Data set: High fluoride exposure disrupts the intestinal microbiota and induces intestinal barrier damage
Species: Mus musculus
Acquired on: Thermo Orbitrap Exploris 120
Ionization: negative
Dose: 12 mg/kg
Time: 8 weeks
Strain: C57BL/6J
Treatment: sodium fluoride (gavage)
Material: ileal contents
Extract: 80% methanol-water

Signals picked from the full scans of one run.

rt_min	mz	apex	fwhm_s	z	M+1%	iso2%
0.95	302.0445	3.5e5	3	-	-	-
0.95	237.0069	3.5e5	2	-	-	-
0.95	203.0193	1.6e6	2	-	-	-
0.95	355.1248	1.4e6	1	-	-	-
0.95	311.0006	9.4e5	5	-	-	-
0.95	201.0376	7.3e5	2	-	-	-
0.95	439.1023	6.5e5	1	-	-	-
0.95	221.0120	6.2e5	2	-	-	-
0.95	217.0350	5.9e5	5	-	-	-
0.95	172.0611	4.4e5	3	-	-	-
0.95	122.0244	4.3e5	3	-	-	-
0.95	179.0015	4.0e5	2	-	-	-
0.95	350.1083	3.8e5	2	-	-	-
0.95	397.0184	3.6e5	1	-	-	-
0.96	129.0384	1.1e6	2	-	-	-
0.96	328.0893	4.5e5	1	-	-	-
0.96	231.9670	4.0e5	2	-	-	-
0.96	260.0771	4.0e5	4	-	-	-
0.96	240.0485	3.9e5	1	-	-	-
0.96	187.0721	9.4e5	3	-	-	-
0.96	341.0279	9.3e5	3	-	-	-
0.96	321.0745	7.6e5	3	-	-	-
0.96	188.9487	5.4e5	2	-	-	-
0.96	371.1197	4.8e5	4	-	-	-
0.96	182.0455	4.8e5	2	-	-	-
0.96	308.0989	4.0e5	3	-	-	-
0.97	116.0350	4.3e5	4	-	-	-
0.97	159.0295	4.1e5	4	-	-	-
0.98	546.1459	5.3e5	5	1	30	-
0.98	286.1039	1.4e6	3	1	11	-
0.98	572.1138	5.4e5	3	1	25	-
0.98	234.0614	5.1e5	3	-	-	-
0.98	258.1454	4.8e5	4	-	-	-
0.99	451.0355	1.7e6	3	1	24	36
0.99	248.0534	1.2e6	3	1	10	-
0.99	424.1351	1.0e6	2	1	22	-
0.99	217.1189	7.7e5	3	-	-	-
0.99	360.1289	6.3e5	3	-	-	-
0.99	238.0248	5.3e5	3	-	-	-
0.99	371.1562	4.3e5	4	-	-	-
0.99	846.2875	4.0e5	3	1	40	-
0.99	323.0982	3.7e5	3	-	-	-
0.99	301.0494	3.7e5	3	-	-	-
0.99	287.0546	3.7e5	3	-	-	-
0.99	245.0774	2.1e6	3	1	9	4
0.99	542.2133	1.3e6	2	1	29	-
0.99	216.0430	6.0e5	2	-	-	-
0.99	432.1517	5.2e5	2	1	24	-
0.99	464.2393	4.4e5	2	1	24	-
1.00	461.0642	2.7e6	3	1	24	6
1.00	684.2346	7.9e5	3	1	34	-
1.00	163.0397	7.4e5	2	-	-	-
1.00	399.0954	7.2e5	2	1	21	-
1.00	776.1983	7.2e5	2	1	65	18
1.00	221.0663	4.7e5	3	-	-	-
1.00	641.1303	4.5e5	2	1	44	-
1.00	359.1237	3.9e5	2	-	-	-
1.00	245.1137	1.7e6	3	1	13	-
1.00	375.1513	9.7e5	3	1	15	-
1.00	429.1248	8.7e5	6	1	17	-
1.00	373.1354	8.5e5	3	1	15	-
1.00	506.0620	5.9e5	2	1	23	-
1.00	252.0813	4.2e5	4	-	-	-
1.00	315.9674	3.7e5	3	-	-	-
1.01	325.9962	1.5e6	3	1	14	-
1.01	314.0987	1.2e6	3	1	16	-
1.01	231.1346	9.1e5	2	1	13	-
1.01	325.1133	7.3e5	3	1	13	-
1.01	203.1033	6.5e5	2	-	-	-
1.01	303.0826	5.7e5	3	-	-	-
1.02	189.0401	1.4e6	4	-	-	-
1.02	355.0441	4.8e5	3	-	-	-
1.02	698.1499	4.4e5	2	1	44	-
1.02	540.1683	1.2e6	2	-	-	-
1.02	345.0790	8.2e5	3	-	-	-
1.02	264.0179	7.2e5	6	-	-	-
1.02	315.9795	7.0e5	11	-	-	-
1.02	411.1261	4.7e5	3	1	30	-
1.02	485.1386	3.7e5	1	-	-	-
1.02	578.1941	3.6e5	2	-	-	-
1.02	190.9280	7.3e5	6	-	-	-
1.02	350.0706	6.3e5	3	-	-	-
1.02	235.9255	5.6e5	5	-	-	-
1.02	628.1713	4.2e5	2	-	-	-
1.03	565.1749	2.6e6	2	1	28	-
1.03	663.1421	1.3e6	2	1	29	-
1.03	372.1153	1.2e6	2	1	14	-
1.03	428.0154	4.5e5	2	-	-	-
1.03	848.2658	3.8e5	2	1	40	-
1.03	448.1463	3.1e6	2	1	20	5
1.03	833.2552	1.2e6	2	1	36	-
1.03	525.1573	7.2e5	2	-	-	-
1.03	541.1581	6.2e5	5	1	34	-
1.03	309.1085	4.6e5	2	-	-	-
1.03	640.1954	4.2e5	1	1	34	-
1.04	716.2266	2.3e6	2	1	39	8
1.04	818.2443	1.9e6	2	1	43	12
1.04	648.1316	1.6e6	2	1	27	7
1.04	571.1299	1.4e6	2	-	-	-
1.04	633.1204	8.8e5	2	1	23	-
